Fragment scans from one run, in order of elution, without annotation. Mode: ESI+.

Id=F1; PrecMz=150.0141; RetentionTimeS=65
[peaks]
97.008=100%
122.019=44%
123.014=38%
99.004=26%
150.013=22%
78.998=18%
96.010=18%
113.963=13%
88.015=13%
125.002=12%
120.023=12%
88.982=12%
87.005=11%
104.009=10%
117.014=10%
56.967=9%
80.994=8%
105.004=7%
148.018=7%
90.977=6%
114.988=6%
132.004=5%
108.959=5%
110.020=5%
118.035=4%
146.029=4%
124.015=4%
130.007=4%
$$$$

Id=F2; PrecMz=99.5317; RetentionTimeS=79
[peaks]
97.008=100%
60.047=46%
59.051=10%
56.968=8%
80.975=5%
54.045=4%
70.068=3%
69.009=3%
53.005=3%
$$$$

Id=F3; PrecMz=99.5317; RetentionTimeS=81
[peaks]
97.008=100%
60.047=37%
56.968=11%
78.998=11%
58.068=7%
81.003=4%
69.035=3%
45.038=2%
$$$$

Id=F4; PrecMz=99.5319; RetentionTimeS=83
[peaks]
97.008=100%
60.047=61%
56.968=20%
59.050=14%
69.029=4%
$$$$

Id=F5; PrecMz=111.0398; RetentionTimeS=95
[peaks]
56.968=100%
96.010=15%
97.029=14%
87.005=13%
88.024=9%
74.976=6%
108.958=6%
105.015=3%
90.949=2%
92.987=2%
$$$$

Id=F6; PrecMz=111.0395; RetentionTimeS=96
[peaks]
56.968=100%
96.010=19%
97.030=11%
87.005=10%
92.987=10%
88.024=9%
108.959=8%
74.977=7%
90.949=2%
$$$$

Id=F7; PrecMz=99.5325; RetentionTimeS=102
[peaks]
97.008=100%
60.047=46%
59.052=16%
56.967=15%
78.998=10%
60.990=9%
80.994=6%
74.100=4%
58.032=3%
$$$$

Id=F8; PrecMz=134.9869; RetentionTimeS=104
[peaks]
56.968=100%
80.036=100%
89.040=25%
71.031=24%
94.046=15%
97.008=14%
92.044=11%
74.976=10%
83.039=10%
90.039=8%
116.965=7%
81.034=7%
58.068=5%
103.049=5%
118.034=5%
111.024=4%
82.015=4%
95.044=3%
108.957=3%
99.003=3%
100.026=2%
79.055=2%
87.044=2%
$$$$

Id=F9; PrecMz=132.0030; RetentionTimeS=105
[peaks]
96.010=100%
56.968=98%
97.029=76%
87.005=54%
88.024=44%
113.963=32%
108.958=20%
105.015=19%
90.948=13%
126.967=12%
72.938=12%
106.034=7%
80.036=7%
82.998=5%
79.020=5%
110.997=5%
122.963=4%
120.023=4%
92.987=4%
110.020=3%
101.020=3%
97.992=3%
68.997=3%
60.047=3%
99.950=3%
116.965=2%
60.960=2%
115.965=2%
$$$$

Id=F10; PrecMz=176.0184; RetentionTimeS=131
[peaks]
97.008=100%
106.992=82%
125.002=47%
116.976=45%
78.998=30%
148.018=7%
63.004=6%
130.007=5%
152.997=4%
134.986=4%
72.988=4%
88.982=3%
158.002=3%
120.023=3%
$$$$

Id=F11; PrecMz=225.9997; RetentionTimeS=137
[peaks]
184.968=100%
174.984=25%
166.958=20%
202.978=14%
156.973=10%
97.969=9%
181.950=9%
138.963=9%
185.968=7%
159.968=6%
186.963=6%
163.939=5%
131.974=5%
145.928=5%
146.960=4%
55.937=4%
113.964=4%
141.957=4%
128.950=4%
177.978=4%
148.017=3%
204.969=3%
207.984=3%
108.958=3%
158.976=3%
123.946=2%
197.999=2%
154.962=2%
$$$$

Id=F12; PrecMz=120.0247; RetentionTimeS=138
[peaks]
97.008=100%
120.023=30%
88.024=10%
102.013=10%
56.968=8%
78.998=6%
60.989=3%
118.087=2%
115.018=2%
$$$$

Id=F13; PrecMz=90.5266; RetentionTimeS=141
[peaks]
56.967=100%
55.057=35%
73.067=7%
88.023=6%
$$$$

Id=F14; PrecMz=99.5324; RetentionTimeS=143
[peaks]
97.008=100%
60.047=46%
56.968=12%
74.978=6%
80.974=6%
60.989=6%
69.035=4%
$$$$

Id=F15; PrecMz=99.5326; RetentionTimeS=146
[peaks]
97.008=100%
60.047=25%
56.967=15%
58.031=5%
69.034=4%
88.023=3%
$$$$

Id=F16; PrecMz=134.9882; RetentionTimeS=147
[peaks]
56.967=100%
80.035=71%
89.040=31%
81.035=15%
94.045=13%
71.031=11%
116.966=11%
97.008=8%
92.044=8%
103.051=6%
90.040=5%
118.035=5%
126.968=4%
122.018=4%
99.003=4%
120.022=4%
59.052=3%
74.976=3%
101.024=3%
108.958=3%
104.011=2%
72.030=2%
95.043=2%
$$$$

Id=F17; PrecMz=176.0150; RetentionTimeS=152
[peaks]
97.008=100%
106.992=75%
125.002=45%
116.976=40%
78.998=29%
148.018=7%
130.008=6%
63.004=5%
72.988=4%
152.997=4%
88.982=3%
134.986=3%
176.013=3%
158.002=3%
120.024=2%
$$$$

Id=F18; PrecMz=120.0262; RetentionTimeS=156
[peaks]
97.008=100%
120.023=31%
88.024=15%
97.029=15%
56.967=12%
102.014=10%
78.998=8%
118.035=3%
118.086=3%
59.075=3%
104.009=2%
$$$$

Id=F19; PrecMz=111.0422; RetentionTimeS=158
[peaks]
56.968=100%
96.010=14%
74.977=8%
97.029=7%
88.024=6%
108.958=5%
105.015=3%
92.986=3%
79.019=3%
$$$$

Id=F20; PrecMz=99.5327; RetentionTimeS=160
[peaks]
97.008=100%
56.968=24%
60.047=23%
80.975=6%
62.931=4%
88.024=4%
71.050=3%
$$$$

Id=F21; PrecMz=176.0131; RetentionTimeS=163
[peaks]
97.008=100%
106.992=74%
125.002=45%
116.976=39%
78.998=28%
148.018=6%
63.004=6%
130.008=5%
72.988=4%
152.996=4%
88.982=3%
134.986=3%
158.002=3%
176.012=2%
$$$$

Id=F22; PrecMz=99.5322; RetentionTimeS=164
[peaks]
97.009=100%
60.047=32%
59.052=14%
56.967=14%
80.036=3%
61.031=3%
60.960=2%
$$$$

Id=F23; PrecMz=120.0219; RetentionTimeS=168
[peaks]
97.008=100%
120.023=28%
88.024=10%
102.013=8%
56.967=7%
78.998=5%
60.989=3%
59.075=3%
115.018=2%
$$$$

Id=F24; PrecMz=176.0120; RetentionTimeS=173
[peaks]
97.008=100%
106.992=78%
125.002=45%
116.976=38%
78.998=28%
148.017=7%
63.004=5%
130.007=5%
72.988=4%
152.996=4%
88.982=3%
134.986=3%
176.012=3%
158.002=2%
60.989=2%
$$$$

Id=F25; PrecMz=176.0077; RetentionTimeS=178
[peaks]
97.008=100%
106.992=78%
125.002=44%
116.976=41%
78.998=30%
148.018=6%
130.007=5%
63.004=5%
72.988=4%
152.997=4%
134.986=3%
88.982=3%
158.002=2%
143.012=2%
$$$$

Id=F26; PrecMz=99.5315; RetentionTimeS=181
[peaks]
97.008=100%
60.047=31%
56.968=9%
55.058=5%
62.931=4%
80.974=3%
71.051=3%
74.978=2%
78.997=2%
$$$$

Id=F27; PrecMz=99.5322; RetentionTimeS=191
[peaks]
97.008=100%
60.047=26%
56.968=14%
59.052=13%
95.020=7%
80.975=5%
62.931=5%
77.009=4%
69.037=4%
$$$$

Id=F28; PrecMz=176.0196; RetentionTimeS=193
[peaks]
97.008=100%
106.992=88%
125.002=49%
116.976=47%
78.998=29%
148.018=7%
63.004=6%
130.007=6%
152.997=4%
88.982=4%
72.988=4%
134.986=4%
158.002=3%
143.013=2%
120.024=2%
$$$$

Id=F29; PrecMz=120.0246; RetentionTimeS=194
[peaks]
97.008=100%
120.023=28%
88.024=13%
102.014=9%
56.967=9%
78.998=5%
60.988=4%
115.018=2%
$$$$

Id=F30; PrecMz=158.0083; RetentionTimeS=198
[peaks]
84.960=100%
56.968=95%
138.990=94%
97.008=44%
58.068=38%
125.002=37%
130.982=28%
106.992=27%
120.981=21%
108.958=16%
102.971=14%
116.976=13%
113.036=12%
97.992=11%
131.974=10%
122.041=7%
134.013=6%
114.042=6%
80.946=6%
99.045=6%
126.969=5%
74.977=4%
139.980=4%
136.950=4%
123.117=4%
104.031=4%
112.971=4%
72.987=4%
$$$$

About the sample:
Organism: Taonia atomaria
Acquired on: LCMS-qTOF
Study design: Surface metabolites of the brown alga Taonia atomaria were extracted by a brief methanol dip as part of the EMBRC-France EMPREINTES project.
Preparation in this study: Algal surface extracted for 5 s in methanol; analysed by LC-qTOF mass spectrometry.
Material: algal surface extract
Extract: methanol, 5 s surface dip
Data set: Taonia atomaria EMPREINTES project
Accession: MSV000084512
